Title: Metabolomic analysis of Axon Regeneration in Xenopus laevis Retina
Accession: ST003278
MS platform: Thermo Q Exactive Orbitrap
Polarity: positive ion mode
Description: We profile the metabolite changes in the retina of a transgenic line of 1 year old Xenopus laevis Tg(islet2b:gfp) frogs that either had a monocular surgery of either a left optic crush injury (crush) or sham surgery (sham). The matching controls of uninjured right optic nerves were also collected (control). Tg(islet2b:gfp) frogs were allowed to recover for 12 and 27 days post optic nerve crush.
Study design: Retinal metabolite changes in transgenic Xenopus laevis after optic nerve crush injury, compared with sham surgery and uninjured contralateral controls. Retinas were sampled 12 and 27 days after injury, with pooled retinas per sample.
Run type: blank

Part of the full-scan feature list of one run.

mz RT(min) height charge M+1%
197.000 6.74 3.0e4 - -
279.566 6.74 2.9e4 - -
264.092 6.74 2.4e4 - -
158.964 6.74 2.4e4 - -
104.127 6.77 4.5e5 - -
89.108 6.77 1.2e5 - -
103.125 6.77 3.7e4 - -
117.142 6.77 2.7e4 - -
393.209 6.79 2.2e4 - -
167.154 6.82 4.8e4 - -
105.043 6.84 7.4e5 - -
146.980 6.87 7.9e5 - -
208.039 6.87 9.5e4 - -
240.027 6.87 2.7e4 - -
371.240 6.93 9.1e4 1 22
389.250 6.93 4.2e4 - -
331.208 6.95 7.0e5 1 17
88.076 6.95 7.0e4 - -
333.188 6.95 4.3e4 - -
83.061 6.96 6.6e5 - -
105.043 6.96 3.9e5 - -
268.211 6.96 3.9e5 1 12
326.253 6.96 3.0e5 1 12
81.045 6.96 2.2e5 - -
354.284 6.96 1.5e5 1 18
90.092 6.96 1.4e5 - -
297.246 6.96 1.1e5 - -
309.227 6.96 1.0e5 1 15
366.284 6.96 5.8e4 1 19
89.108 6.96 4.6e4 - -
217.077 6.96 3.9e4 - -
149.117 6.96 3.8e4 - -
141.113 6.96 3.6e4 - -
135.102 6.96 2.9e4 - -
237.030 6.96 2.7e4 - -
127.123 7.03 4.1e5 1 7
207.159 7.03 1.8e5 - -
123.079 7.03 1.1e5 - -
184.045 7.03 1.1e5 1 12
97.040 7.03 1.0e5 - -
134.137 7.03 8.5e4 - -
200.023 7.03 5.7e4 - -
84.081 7.03 4.9e4 - -
102.092 7.03 4.1e4 - -
120.121 7.03 4.0e4 - -
153.033 7.03 4.0e4 - -
378.357 7.03 3.5e4 - -
118.136 7.03 3.2e4 - -
237.169 7.03 2.7e4 - -
319.284 7.03 2.3e4 - -
235.154 7.03 2.3e4 - -
165.051 7.08 8.3e5 1 6
119.118 7.08 8.1e5 - -
284.331 7.08 6.1e5 1 19
250.201 7.08 5.9e5 1 12
130.159 7.08 4.6e5 - -
225.072 7.08 3.0e5 1 7
151.035 7.08 3.0e5 1 5
196.206 7.08 2.7e5 - -
182.190 7.08 2.3e5 1 11
111.092 7.08 2.3e5 - -
114.128 7.08 1.9e5 - -
233.174 7.08 1.9e5 - -
278.232 7.08 1.7e5 - -
205.143 7.08 1.5e5 - -
125.107 7.08 1.4e5 - -
252.217 7.08 1.4e5 - -
256.299 7.08 1.4e5 - -
168.149 7.08 1.1e5 1 9
166.052 7.08 9.6e4 - -
220.206 7.08 8.5e4 - -
195.123 7.08 8.5e4 - -
211.056 7.08 7.1e4 1 13
118.123 7.08 5.7e4 - -
183.061 7.08 5.7e4 1 13
231.206 7.08 5.5e4 - -
224.149 7.08 5.1e4 - -
252.180 7.08 5.1e4 1 14
168.113 7.08 4.9e4 - -
174.185 7.08 4.7e4 - -
144.149 7.08 4.5e4 - -
124.024 7.08 4.2e4 - -
157.170 7.08 4.0e4 - -
141.102 7.08 4.0e4 - -
280.211 7.08 4.0e4 - -
196.144 7.08 4.0e4 - -
226.072 7.08 3.8e4 - -
166.134 7.08 3.8e4 - -
152.036 7.08 3.4e4 - -
178.122 7.08 3.0e4 - -
169.046 7.08 2.8e4 - -
144.175 7.08 2.8e4 - -
115.123 7.08 2.8e4 - -
298.310 7.08 2.6e4 - -
117.136 7.08 2.5e4 - -
193.133 7.08 2.3e4 - -
279.084 7.08 2.2e4 - -
144.138 7.08 2.1e4 - -
144.982 7.12 6.7e5 - -
89.108 7.12 1.1e5 - -
97.076 7.12 8.0e4 - -
104.120 7.12 2.3e4 - -
113.108 7.14 9.3e5 - -
90.092 7.14 2.4e5 - -
88.113 7.14 2.1e5 - -
81.045 7.14 2.0e5 - -
95.061 7.14 1.5e5 - -
104.107 7.14 1.2e5 - -
100.112 7.14 1.2e5 - -
88.076 7.14 1.0e5 - -
75.094 7.14 3.9e4 - -
106.087 7.14 3.0e4 - -
206.077 7.17 2.2e5 1 14
354.284 7.17 1.5e5 1 16
333.188 7.17 4.2e4 - -
347.182 7.17 3.2e4 - -
310.258 7.17 2.7e4 - -
384.295 7.17 2.1e4 - -
144.982 7.18 8.9e5 - -
331.209 7.18 7.1e5 1 15
308.243 7.18 4.9e5 1 16
313.198 7.18 4.2e5 1 14
146.980 7.18 4.2e5 - -
268.211 7.18 3.9e5 1 14
326.253 7.18 3.4e5 1 17
336.274 7.18 2.4e5 1 18
291.216 7.18 1.4e5 1 15
315.177 7.18 1.3e5 1 16
192.062 7.18 1.3e5 - -
309.227 7.18 1.3e5 1 15
155.154 7.18 8.9e4 1 9
366.284 7.18 7.5e4 1 20
336.310 7.18 7.1e4 - -
371.240 7.18 6.9e4 - -
279.031 7.18 6.7e4 - -
114.111 7.18 6.6e4 - -
227.125 7.18 6.0e4 - -
289.141 7.18 5.6e4 - -
139.123 7.18 5.1e4 - -
310.222 7.18 5.0e4 1 18
271.151 7.18 5.0e4 - -
158.154 7.18 4.4e4 - -
259.151 7.18 4.3e4 - -
300.201 7.18 4.1e4 - -
265.015 7.18 4.1e4 1 23
344.227 7.18 3.7e4 - -
141.113 7.18 3.2e4 - -
245.136 7.18 2.9e4 - -
373.219 7.18 2.6e4 - -
338.253 7.18 2.6e4 - -
328.232 7.18 2.5e4 - -
141.138 7.18 2.4e4 - -
329.172 7.18 2.3e4 - -
129.102 7.18 2.2e4 - -
389.250 7.18 2.2e4 - -
329.193 7.18 2.1e4 - -
105.043 7.20 4.3e5 - -
89.108 7.22 9.1e4 - -
85.077 7.22 2.7e4 - -
101.108 7.22 2.6e4 - -
144.982 7.25 1.0e6 - -
144.982 7.26 4.2e5 - -
119.118 7.28 4.7e5 - -
127.123 7.28 2.6e5 1 7
111.092 7.28 1.7e5 - -
274.170 7.28 1.4e5 - -
227.125 7.28 7.2e4 1 9
293.046 7.28 6.9e4 - -
114.111 7.28 5.7e4 - -
257.136 7.28 5.7e4 - -
213.109 7.28 5.6e4 - -
155.154 7.28 5.4e4 - -
139.123 7.28 5.1e4 - -
134.137 7.28 4.1e4 - -
168.113 7.28 4.1e4 - -
337.277 7.28 3.8e4 - -
197.209 7.28 3.8e4 - -
144.149 7.28 3.2e4 - -
387.087 7.28 3.1e4 1 28
141.102 7.28 3.0e4 - -
216.129 7.28 2.9e4 - -
173.078 7.28 2.8e4 - -
281.028 7.28 2.5e4 - -
178.122 7.28 2.4e4 - -
141.138 7.28 2.3e4 - -
97.076 7.29 1.1e5 - -
99.092 7.29 2.2e4 - -
167.154 7.31 3.2e4 - -
102.128 7.39 4.4e5 - -
105.043 7.41 5.2e5 1 6
89.108 7.42 8.4e4 - -
295.008 7.46 9.7e4 1 9
280.993 7.46 6.8e4 1 8
309.024 7.46 4.8e4 - -
140.002 7.48 2.3e4 - -
167.013 7.49 2.1e5 1 6
200.023 7.49 5.1e4 - -
232.049 7.49 3.8e4 - -
202.191 7.49 3.5e4 - -
307.143 7.49 2.6e4 - -
